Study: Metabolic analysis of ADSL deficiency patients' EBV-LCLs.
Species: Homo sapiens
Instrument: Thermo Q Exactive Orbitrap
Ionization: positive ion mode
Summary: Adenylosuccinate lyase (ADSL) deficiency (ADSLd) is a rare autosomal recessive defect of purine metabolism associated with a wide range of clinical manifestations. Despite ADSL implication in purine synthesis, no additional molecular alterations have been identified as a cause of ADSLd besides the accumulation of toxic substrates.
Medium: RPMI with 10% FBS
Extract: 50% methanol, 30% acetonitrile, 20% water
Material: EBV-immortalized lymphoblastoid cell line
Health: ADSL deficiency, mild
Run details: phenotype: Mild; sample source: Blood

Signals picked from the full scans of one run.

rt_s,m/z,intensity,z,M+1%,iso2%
108,315.158,4.4e5,-,-,-
108,161.092,1.6e5,-,-,-
108,182.081,1.3e5,-,-,-
108,721.591,1.3e5,-,-,-
108,414.271,1.3e5,-,-,-
109,111.117,5.7e5,-,-,-
109,236.073,3.5e5,-,-,-
109,445.165,2.7e5,-,-,-
109,127.050,2.2e5,-,-,-
109,215.094,2.0e5,-,-,-
109,288.225,1.7e5,-,-,-
109,702.540,1.6e5,-,-,-
109,275.258,1.2e5,-,-,-
110,97.991,2.7e5,-,-,-
110,346.032,2.5e5,-,-,-
110,186.076,2.5e5,-,-,-
110,791.538,1.6e5,-,-,-
110,231.134,1.4e5,-,-,-
110,88.112,1.4e5,-,-,-
110,111.044,1.3e5,-,-,-
110,392.265,1.3e5,-,-,-
112,344.035,2.4e5,-,-,-
112,203.103,1.8e5,-,-,-
112,173.117,1.2e5,-,-,-
113,122.081,3.8e5,-,-,-
113,305.252,3.5e5,-,-,-
113,386.378,1.9e5,-,-,-
113,288.253,1.5e5,-,-,-
113,195.138,1.4e5,-,-,-
113,267.159,1.3e5,-,-,-
113,316.177,1.3e5,-,-,-
113,497.344,1.2e5,-,-,-
113,107.086,9.5e4,-,-,-
114,336.109,1.4e5,-,-,-
114,121.101,1.1e5,-,-,-
114,143.154,1.1e5,-,-,-
115,315.174,3.6e5,-,-,-
115,164.067,2.7e5,-,-,-
115,420.244,2.3e5,-,-,-
115,428.301,2.0e5,-,-,-
